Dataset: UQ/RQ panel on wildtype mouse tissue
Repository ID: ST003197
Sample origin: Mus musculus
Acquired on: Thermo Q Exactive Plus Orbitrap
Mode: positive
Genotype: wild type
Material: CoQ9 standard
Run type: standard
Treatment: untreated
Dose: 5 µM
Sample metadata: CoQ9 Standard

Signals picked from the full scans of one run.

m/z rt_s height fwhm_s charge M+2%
621.429 492 2.4e4 2 - -
732.548 492 1.3e4 9 - -
691.497 492 1.2e4 3 - -
759.566 492 1.1e4 2 - -
871.737 492 2.1e4 8 - -
605.419 492 2.0e4 43 - -
785.576 492 1.7e4 9 - -
801.592 492 1.7e4 2 - -
630.621 492 1.6e4 15 - -
837.602 492 1.3e4 1 - -
757.468 492 1.1e4 6 - -
886.703 492 2.4e4 6 - -
649.449 492 2.2e4 19 1 40
951.696 492 1.9e4 6 - -
941.725 492 1.9e4 4 - -
929.683 492 1.7e4 2 1 -
911.253 492 1.7e4 3 - -
926.709 492 1.6e4 5 - -
793.575 492 1.5e4 3 - -
773.579 492 1.4e4 4 - -
835.595 492 1.3e4 14 - -
965.707 492 1.2e4 1 - -
757.587 492 1.2e4 1 - -
825.601 492 1.2e4 2 - -
673.493 492 1.2e4 1 - -
744.580 492 1.1e4 10 - -
944.721 492 1.1e4 4 - -
775.571 493 1.7e4 6 - -
880.628 493 1.5e4 1 - -
813.611 493 1.2e4 2 - -
659.513 493 1.2e4 29 - -
787.586 493 1.5e4 8 - -
728.468 493 1.1e4 3 - -
786.583 493 1.1e4 3 - -
614.490 493 1.6e4 2 - -
837.609 493 1.2e4 4 - -
810.570 493 1.1e4 2 - -
931.189 493 1.1e4 14 1 -
730.562 493 1.3e4 8 - -
901.696 493 1.2e4 3 - -
932.686 493 1.7e4 2 - -
775.575 493 1.2e4 3 - -
673.508 493 1.1e4 2 - -
929.189 494 3.0e4 13 1 -
924.766 494 2.0e4 4 - -
693.474 494 1.5e4 11 - -
703.405 494 1.9e4 7 - -
640.592 494 1.8e4 34 - -
880.645 494 1.3e4 4 - -
811.565 494 1.6e4 1 - -
797.549 494 1.1e4 2 - -
682.487 494 1.0e4 7 - -
799.572 494 1.6e4 1 - -
890.678 494 1.4e4 1 - -
614.481 494 1.4e4 1 - -
671.465 494 1.1e4 2 - -
927.711 494 2.1e4 2 - -
916.691 494 1.8e4 2 - -
729.410 494 1.8e4 2 - -
619.439 494 1.8e4 4 - -
947.705 494 1.7e4 3 - -
952.712 494 1.2e4 4 - -
771.602 494 1.2e4 2 - -
838.610 494 1.2e4 4 - -
773.447 494 1.2e4 3 - -
842.692 494 1.1e4 1 - -
809.585 494 1.1e4 2 - -
944.723 494 1.0e4 4 - -
928.190 494 3.0e4 12 - -
890.667 495 1.4e4 4 - -
813.598 495 1.4e4 2 - -
926.689 495 1.4e4 1 - -
766.528 495 2.3e4 6 1 -
951.283 495 1.2e4 16 - -
700.557 495 1.1e4 4 - -
617.457 495 1.1e4 2 - -
645.493 495 1.0e4 2 - -
642.513 495 1.7e4 21 - -
617.468 495 1.2e4 2 - -
949.285 495 2.1e4 12 - -
786.583 495 1.4e4 2 - -
841.699 496 1.6e4 3 - -
813.618 496 1.4e4 2 - -
633.453 496 1.3e4 7 - -
728.472 496 1.0e4 2 - -
810.568 496 1.0e4 2 - -
899.739 496 1.6e4 2 - -
748.551 496 1.2e4 13 - -
611.596 496 1.0e4 5 - -
925.698 496 2.4e4 2 - -
887.701 496 2.2e4 1 - -
951.699 496 1.6e4 2 - -
928.711 496 1.6e4 11 - -
839.664 496 1.5e4 4 1 -
815.635 496 1.3e4 1 - -
825.599 496 1.1e4 2 - -
757.469 496 1.0e4 2 - -
957.713 496 1.1e4 5 - -
751.527 496 1.4e4 12 - -
793.591 496 1.2e4 1 - -
911.256 496 1.8e4 9 - -
788.603 496 1.3e4 21 - -
621.438 497 2.6e4 8 - -
614.490 497 1.8e4 2 - -
810.554 497 1.3e4 3 - -
948.283 497 2.2e4 14 - -
813.605 497 1.5e4 5 - -
811.562 497 1.3e4 1 - -
797.551 497 1.0e4 2 - -
656.520 497 1.0e4 4 - -
950.283 497 1.8e4 13 - -
839.662 497 1.4e4 2 - -
837.595 497 1.2e4 1 - -
753.519 497 1.2e4 17 - -
841.685 497 1.5e4 2 - -
793.574 497 1.4e4 3 - -
788.595 497 1.2e4 1 - -
704.517 497 1.1e4 63 - -
783.576 497 1.1e4 1 - -
635.460 497 1.9e4 14 - -
689.513 497 1.1e4 5 - -
761.560 497 1.0e4 3 - -
857.663 498 2.3e4 31 - -
924.754 498 2.3e4 2 - -
925.688 498 2.2e4 2 - -
677.480 498 1.8e4 17 - -
863.655 498 1.7e4 3 - -
932.681 498 1.7e4 3 - -
729.408 498 1.6e4 9 - -
855.652 498 1.6e4 7 - -
673.501 498 1.2e4 1 - -
965.720 498 1.1e4 7 - -
886.707 498 2.2e4 5 - -
632.638 498 1.7e4 6 - -
899.722 498 1.5e4 2 - -
785.569 498 1.4e4 2 - -
947.697 498 1.3e4 1 - -
901.686 498 1.2e4 1 - -
631.559 498 1.1e4 52 - -
759.565 498 1.1e4 3 - -
859.670 498 1.0e4 1 - -
746.555 498 1.0e4 2 - -
903.675 498 1.0e4 1 - -
886.700 498 2.3e4 3 - -
951.702 498 1.8e4 2 1 -
801.607 498 1.5e4 4 - -
629.487 498 1.4e4 5 - -
967.709 498 1.2e4 2 - -
674.500 498 1.1e4 7 - -
691.507 498 1.1e4 1 - -
950.696 498 1.0e4 3 - -
924.765 498 2.1e4 1 - -
666.641 498 1.9e4 39 - -
811.575 498 1.5e4 6 - -
657.509 498 1.4e4 18 - -
945.714 498 1.3e4 4 - -
645.495 498 1.1e4 2 - -
661.488 498 1.1e4 3 - -
947.705 499 1.2e4 1 1 -
735.526 499 1.2e4 2 - -
890.670 499 1.6e4 5 - -
774.582 499 1.3e4 20 - -
837.589 499 1.5e4 1 - -
732.548 499 1.5e4 4 - -
815.619 499 1.1e4 3 - -
744.580 499 1.0e4 10 - -
871.738 499 1.9e4 5 - -
949.686 499 1.8e4 9 - -
710.512 499 1.4e4 19 - -
810.568 499 1.0e4 2 - -
916.699 499 1.7e4 6 - -
943.724 499 1.6e4 11 - -
801.595 499 1.5e4 2 - -
855.638 499 1.4e4 2 - -
673.491 499 1.2e4 1 - -
670.426 499 1.2e4 8 - -
658.513 499 1.9e4 40 - -
679.480 499 2.0e4 78 - -
887.700 499 2.0e4 3 - -
859.667 499 1.1e4 3 - -
640.418 499 1.1e4 12 - -
767.543 500 1.3e4 5 - -
690.524 500 1.3e4 3 - -
707.482 500 1.2e4 6 - -
827.609 500 1.2e4 11 - -
840.664 500 1.2e4 4 - -
811.559 500 1.4e4 1 - -
699.406 500 1.1e4 12 - -
810.549 500 1.3e4 3 - -
845.613 500 1.1e4 3 - -
914.727 500 2.5e4 8 - -
925.712 500 2.4e4 1 - -
953.722 500 1.5e4 15 - -
671.470 500 1.2e4 2 - -
837.608 500 1.1e4 3 - -
838.614 500 1.1e4 4 - -
941.732 500 2.0e4 5 - -
703.403 500 1.9e4 3 - -
799.584 500 1.6e4 2 1 -
839.668 500 1.5e4 2 - -
901.693 500 1.2e4 2 - -
856.657 500 1.1e4 9 - -
930.687 500 1.1e4 7 - -
967.714 500 1.1e4 1 - -
944.722 500 1.1e4 4 - -
951.713 501 1.7e4 1 - -
880.629 501 1.6e4 5 - -
950.692 501 1.2e4 6 - -
825.600 501 1.2e4 3 - -
947.698 501 1.1e4 2 - -
630.482 501 1.1e4 18 - -
924.767 501 1.7e4 2 - -
841.696 501 1.8e4 5 - -
814.644 501 1.1e4 2 - -
661.501 501 1.5e4 4 - -
899.728 501 1.4e4 2 - -
793.577 501 1.3e4 2 - -
899.747 501 1.2e4 2 - -
614.492 502 1.6e4 3 - -
617.469 502 1.1e4 4 - -
767.538 502 1.3e4 2 - -
693.478 502 1.1e4 1 - -
887.688 502 1.9e4 2 - -
639.415 502 1.9e4 17 - -
723.508 502 1.7e4 34 - -
737.548 502 2.0e4 1 - -
863.652 502 1.8e4 3 1 -
793.585 502 1.4e4 1 - -
839.652 502 1.4e4 2 - -
945.718 502 1.3e4 3 - -
965.721 502 1.1e4 2 - -
815.619 502 1.0e4 2 - -
914.729 502 2.5e4 3 - -
927.701 502 2.2e4 13 - -
703.403 502 2.2e4 3 - -
941.721 502 2.0e4 3 - -
929.682 502 1.8e4 9 - -
775.576 502 1.8e4 19 - -
949.699 502 1.8e4 1 - -
801.599 502 1.6e4 2 - -
813.605 502 1.4e4 4 - -
901.671 502 1.2e4 2 - -
671.461 502 1.2e4 1 - -
954.725 502 1.1e4 1 - -
773.573 502 1.6e4 13 - -
799.586 502 1.6e4 3 - -
855.641 502 1.4e4 1 - -
961.715 502 1.2e4 3 - -
749.540 502 1.2e4 4 - -
791.559 502 1.0e4 6 - -
796.546 503 1.1e4 1 - -
916.692 503 1.9e4 5 - -
839.668 503 1.5e4 1 1 -
926.711 503 1.5e4 5 - -
837.596 503 1.4e4 2 - -
809.568 503 1.3e4 4 - -
628.605 503 1.2e4 21 - -
821.615 503 1.2e4 5 - -
771.604 503 1.2e4 3 - -
733.551 503 1.2e4 1 - -
871.737 503 2.1e4 6 - -
629.485 503 1.4e4 3 - -
948.700 503 1.1e4 4 - -
949.683 503 2.0e4 1 - -
793.573 503 1.3e4 1 - -
930.688 503 1.1e4 3 - -
630.620 503 1.8e4 12 - -
785.580 503 1.3e4 3 - -
932.688 504 1.7e4 13 - -
952.706 504 1.0e4 4 - -
927.691 504 1.9e4 2 - -
811.568 504 1.7e4 5 - -
841.683 504 1.4e4 4 - -
766.529 504 2.1e4 14 - -
750.531 504 1.4e4 10 - -
901.694 504 1.1e4 4 - -
672.533 504 2.0e4 77 - -
942.730 504 1.1e4 1 - -
783.577 504 1.1e4 2 - -
861.625 504 1.0e4 2 - -
887.702 504 2.1e4 3 - -
635.462 504 1.7e4 6 - -
648.465 504 1.1e4 19 - -
762.551 504 1.1e4 2 - -
771.608 504 1.0e4 4 - -
825.600 504 1.0e4 2 - -
629.492 504 1.3e4 1 - -
810.567 504 1.2e4 6 - -
872.745 505 1.1e4 5 - -
689.518 505 1.0e4 2 - -
796.550 505 1.0e4 3 - -
617.467 505 1.1e4 6 - -
928.714 505 1.5e4 16 - -
693.477 505 1.3e4 4 - -
839.664 505 1.1e4 1 - -
944.722 505 1.1e4 4 - -
880.626 505 1.8e4 1 - -
825.582 505 1.3e4 1 - -
601.534 505 1.2e4 1 - -
954.733 505 1.0e4 3 - -
827.608 505 1.0e4 1 - -
703.413 506 1.9e4 2 - -
841.695 506 1.8e4 4 - -
870.725 506 2.9e4 26 - -
866.687 506 2.1e4 2 - -
943.716 506 1.5e4 10 - -
902.714 506 1.3e4 3 - -
675.493 506 1.0e4 1 - -
751.536 506 1.2e4 1 - -
903.660 506 1.3e4 3 - -
783.595 506 1.1e4 4 - -
866.692 506 2.7e4 115 - -
914.729 506 2.7e4 13 - -
924.768 506 2.4e4 3 - -
801.600 506 2.0e4 3 - -
813.618 506 1.9e4 1 - -
799.576 506 1.8e4 7 - -
729.421 506 1.7e4 6 - -
819.598 506 1.5e4 5 - -
947.693 506 1.4e4 4 - -
759.567 506 1.4e4 6 - -
673.499 506 1.3e4 1 - -
963.720 506 1.2e4 3 1 92
803.598 506 1.1e4 1 - -
842.697 507 1.4e4 2 - -
906.663 507 2.6e4 13 - -
927.706 507 2.3e4 5 - -
941.725 507 2.3e4 3 1 -
647.474 507 2.2e4 4 - -
773.568 507 1.9e4 3 - -
926.691 507 1.9e4 1 - -
632.641 507 1.8e4 10 - -
880.629 507 1.8e4 1 - -
899.727 507 1.8e4 2 - -
785.579 507 1.7e4 2 1 101
837.608 507 1.5e4 4 - -
645.455 507 1.5e4 2 - -
791.558 507 1.2e4 2 - -
776.576 507 1.1e4 9 - -
796.524 507 1.1e4 1 - -
605.527 507 1.1e4 7 - -
838.628 507 1.1e4 2 - -
967.713 507 1.1e4 4 - -
833.602 507 1.0e4 3 - -
656.512 507 1.0e4 7 - -
633.444 507 1.3e4 2 - -
777.578 507 1.2e4 9 - -
614.482 507 1.1e4 1 - -
839.645 507 1.2e4 3 - -
631.475 507 1.1e4 4 - -
925.700 507 2.4e4 3 - -
677.487 507 1.5e4 1 - -
735.524 507 1.1e4 3 - -
855.648 508 1.6e4 5 - -
670.422 508 1.4e4 3 - -
837.594 508 1.4e4 1 - -
648.472 508 1.4e4 4 - -
904.660 508 1.2e4 3 - -
887.692 508 2.5e4 7 - -
858.670 508 1.8e4 29 1 -
775.569 508 1.6e4 6 1 -
811.562 508 1.6e4 1 - -
673.493 508 1.5e4 1 1 -
632.648 508 1.3e4 1 - -
953.726 508 1.3e4 3 - -
842.677 508 1.0e4 1 - -
955.717 508 1.0e4 2 - -
928.722 508 1.1e4 1 - -
760.575 508 1.3e4 17 - -
829.621 508 1.0e4 2 - -
906.669 508 2.6e4 14 - -
916.700 508 2.0e4 4 - -
703.414 508 1.7e4 2 - -
899.757 508 1.4e4 1 - -
814.633 508 1.3e4 2 - -
944.715 508 1.2e4 2 - -
843.694 508 1.2e4 2 - -
845.616 508 1.1e4 3 - -
737.545 509 2.3e4 8 - -
797.554 509 1.1e4 3 - -
901.698 509 1.1e4 3 - -
924.771 509 2.4e4 7 - -
927.692 509 2.2e4 1 - -
649.447 509 2.1e4 3 - -
929.677 509 1.9e4 8 - -
855.653 509 1.8e4 1 - -
633.453 509 1.6e4 13 - -
657.510 509 1.6e4 11 - -
729.410 509 1.6e4 1 - -
945.715 509 1.4e4 6 - -
810.557 509 1.4e4 2 - -
735.521 509 1.3e4 4 - -
781.578 509 1.2e4 1 - -
699.406 509 1.2e4 3 - -
757.470 509 1.1e4 4 - -
926.708 509 1.6e4 5 - -
837.591 509 1.4e4 3 - -
949.680 509 1.8e4 2 - -
638.606 510 2.2e4 21 - -
932.687 510 1.7e4 1 - -
